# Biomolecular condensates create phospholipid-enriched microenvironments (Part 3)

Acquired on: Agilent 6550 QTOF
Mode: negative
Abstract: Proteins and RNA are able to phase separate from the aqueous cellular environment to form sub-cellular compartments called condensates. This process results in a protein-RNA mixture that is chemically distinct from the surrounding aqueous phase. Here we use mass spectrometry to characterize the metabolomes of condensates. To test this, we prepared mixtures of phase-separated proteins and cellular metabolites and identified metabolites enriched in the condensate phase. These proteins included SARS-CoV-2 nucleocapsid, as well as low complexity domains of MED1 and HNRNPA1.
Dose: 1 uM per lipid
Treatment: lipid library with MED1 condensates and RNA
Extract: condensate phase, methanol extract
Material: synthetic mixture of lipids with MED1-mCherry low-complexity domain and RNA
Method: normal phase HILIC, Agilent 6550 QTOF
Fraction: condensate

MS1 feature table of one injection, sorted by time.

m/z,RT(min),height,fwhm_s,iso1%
236.041,25.92,1.1e4,11,-
157.089,25.92,7.8e3,20,-
281.152,25.92,6.6e3,8,-
665.093,25.92,4.9e3,15,-
717.064,25.92,3.9e3,9,-
658.130,25.92,3.7e3,6,-
212.075,25.94,3.2e3,7,-
278.034,25.95,6.4e3,15,-
671.141,25.95,4.2e3,9,-
144.032,25.95,4.1e3,11,-
987.174,25.95,3.3e3,7,-
161.046,25.95,3.2e3,6,-
103.024,25.97,2.1e4,26,-
191.035,25.97,1.3e4,16,-
162.043,25.97,9.1e3,68,-
178.017,25.97,6.1e3,11,-
703.051,25.97,3.6e3,8,-
644.114,25.97,3.3e3,6,-
42.002,25.99,2.0e4,100,-
145.044,25.99,1.2e4,16,-
695.082,25.99,7.5e3,12,-
681.067,25.99,7.3e3,15,-
733.038,25.99,4.8e3,8,-
205.050,25.99,4.1e3,12,-
164.042,26.00,1.5e4,37,-
367.176,26.00,8.7e3,31,-
351.180,26.00,7.9e3,14,-
388.980,26.00,7.2e3,12,-
107.018,26.00,6.0e3,17,-
253.104,26.00,5.4e3,9,-
485.200,26.00,4.7e3,13,-
187.025,26.00,4.5e3,8,-
400.203,26.00,3.7e3,9,-
92.996,26.00,3.4e3,10,-
252.133,26.02,1.6e4,180,-
265.180,26.02,1.4e4,162,-
395.243,26.02,1.0e4,32,-
436.979,26.02,1.0e4,12,-
236.104,26.02,8.5e3,56,-
209.081,26.02,8.3e3,50,-
368.215,26.02,7.9e3,61,-
213.113,26.02,7.4e3,14,-
341.196,26.02,6.9e3,15,-
266.149,26.02,6.4e3,33,-
198.041,26.02,6.3e3,9,-
356.171,26.02,5.9e3,20,-
266.111,26.02,5.4e3,12,-
213.076,26.02,5.4e3,20,-
257.103,26.02,4.2e3,7,-
484.202,26.02,3.9e3,9,-
228.206,26.02,3.7e3,6,-
284.158,26.02,3.6e3,10,-
196.142,26.02,3.2e3,9,-
366.996,26.04,3.0e4,6,-
381.011,26.04,2.3e4,5,-
325.166,26.04,1.7e4,34,-
369.192,26.04,1.7e4,54,-
208.142,26.04,1.5e4,189,-
179.071,26.04,1.4e4,125,-
281.156,26.04,1.3e4,14,-
418.031,26.04,1.3e4,6,-
339.181,26.04,1.2e4,68,-
655.420,26.04,1.2e4,52,37
235.096,26.04,1.1e4,50,-
228.134,26.04,1.1e4,4,-
229.012,26.04,1.1e4,5,-
340.004,26.04,1.0e4,4,-
345.151,26.04,9.9e3,51,-
227.093,26.04,9.7e3,92,-
145.097,26.04,9.6e3,6,-
235.133,26.04,9.5e3,54,-
345.054,26.04,8.5e3,6,-
711.057,26.04,8.3e3,6,-
295.178,26.04,8.0e3,8,-
168.030,26.04,7.9e3,26,-
749.013,26.04,7.6e3,4,-
697.042,26.04,7.3e3,8,-
212.137,26.04,7.2e3,50,-
283.118,26.04,7.1e3,30,-
299.149,26.04,6.9e3,27,-
249.114,26.04,6.8e3,22,-
225.079,26.04,6.8e3,19,-
327.180,26.04,6.7e3,25,-
101.024,26.04,6.6e3,33,-
254.147,26.04,6.5e3,39,-
238.997,26.04,6.5e3,6,-
267.123,26.04,6.5e3,22,-
166.062,26.04,6.4e3,32,-
353.194,26.04,6.0e3,17,-
282.106,26.04,6.0e3,18,-
304.116,26.04,5.8e3,25,-
165.092,26.04,5.4e3,21,-
313.165,26.04,5.3e3,13,-
397.187,26.04,5.3e3,16,-
280.161,26.04,4.7e3,13,-
341.161,26.04,4.3e3,12,-
299.114,26.04,4.2e3,4,-
207.047,26.04,4.0e3,9,-
106.022,26.04,3.9e3,12,-
271.119,26.04,3.5e3,7,-
183.102,26.04,3.3e3,7,-
399.200,26.05,1.7e4,155,-
673.101,26.05,1.6e4,9,-
131.072,26.05,1.4e4,155,-
167.071,26.05,1.3e4,117,-
295.156,26.05,1.2e4,152,-
416.199,26.05,1.2e4,81,-
115.040,26.05,1.1e4,70,-
285.170,26.05,8.2e3,42,-
179.014,26.05,8.1e3,15,-
211.099,26.05,8.1e3,43,-
270.142,26.05,8.0e3,45,-
267.087,26.05,7.6e3,30,-
143.035,26.05,7.5e3,30,-
203.035,26.05,7.5e3,50,-
398.202,26.05,7.0e3,32,-
169.087,26.05,5.2e3,8,-
202.033,26.05,5.0e3,8,-
659.085,26.07,1.7e4,11,-
351.021,26.07,1.6e4,36,-
429.211,26.07,1.5e4,171,-
151.076,26.07,1.0e4,107,-
347.168,26.07,9.8e3,57,-
649.159,26.07,8.2e3,14,-
103.039,26.07,7.7e3,26,-
428.214,26.07,7.2e3,46,-
137.024,26.07,6.0e3,14,-
101.006,26.07,5.3e3,23,-
346.170,26.07,5.0e3,13,-
635.145,26.09,2.7e4,25,26
657.126,26.09,1.6e4,22,-
351.046,26.09,9.9e3,31,-
176.999,26.09,9.6e3,8,-
201.026,26.09,7.4e3,5,-
951.176,26.09,6.1e3,6,-
169.050,26.09,4.6e3,22,-
303.055,26.10,1.4e4,167,-
973.157,26.10,8.0e3,10,-
674.040,26.10,5.6e3,9,-
267.232,26.10,5.3e3,19,-
949.217,26.12,7.7e3,9,-
173.081,26.12,6.9e3,52,-
213.037,26.12,5.7e3,13,-
643.111,26.14,2.2e4,40,28
622.132,26.14,1.1e4,41,55
287.036,26.14,8.0e3,17,-
259.002,26.14,7.1e3,16,-
213.149,26.14,7.0e3,45,-
115.004,26.14,6.4e3,41,-
204.993,26.14,5.1e3,10,-
391.172,26.14,4.9e3,30,-
326.991,26.15,1.1e4,77,-
971.198,26.15,7.6e3,14,-
216.068,26.15,6.8e3,9,-
348.057,26.15,6.7e3,18,-
203.946,26.15,5.0e3,7,-
237.036,26.17,2.2e4,6,-
145.013,26.17,9.0e3,9,-
285.077,26.17,5.7e3,31,-
957.183,26.19,1.2e4,72,-
383.206,26.19,1.0e4,91,-
332.041,26.19,9.7e3,80,-
138.020,26.19,6.5e3,32,-
365.030,26.19,6.2e3,8,-
333.037,26.19,6.1e3,11,-
259.110,26.19,5.4e3,9,-
935.201,26.20,1.7e4,159,-
100.012,26.20,8.6e3,46,-
205.027,26.20,8.3e3,7,-
222.021,26.20,8.1e3,15,-
320.059,26.20,5.9e3,8,-
349.057,26.22,1.5e4,155,-
328.084,26.22,8.7e3,63,-
295.182,26.22,7.7e3,12,-
251.014,26.22,5.9e3,11,-
350.052,26.24,1.5e4,154,-
335.045,26.24,1.3e4,146,-
281.038,26.24,7.2e3,18,-
255.195,26.24,6.0e3,20,-
155.071,26.25,1.0e4,100,-
243.152,26.25,6.6e3,36,-
210.989,26.25,5.4e3,12,-
192.034,26.27,2.6e4,34,-
288.034,26.27,1.0e4,88,-
259.079,26.27,8.6e3,40,-
255.124,26.27,7.2e3,36,-
936.204,26.27,6.8e3,24,-
247.041,26.27,5.8e3,6,-
225.001,26.27,5.4e3,6,-
297.170,26.29,1.0e4,112,-
462.119,26.29,5.3e3,10,-
259.002,26.30,8.0e3,24,-
445.106,26.30,7.7e3,31,-
179.014,26.30,7.5e3,20,-
201.025,26.30,6.7e3,16,-
420.110,26.32,8.9e3,59,-
367.176,26.32,8.0e3,7,-
204.033,26.32,6.4e3,24,-
180.992,26.34,9.8e3,79,-
34.968,26.34,7.8e3,34,-
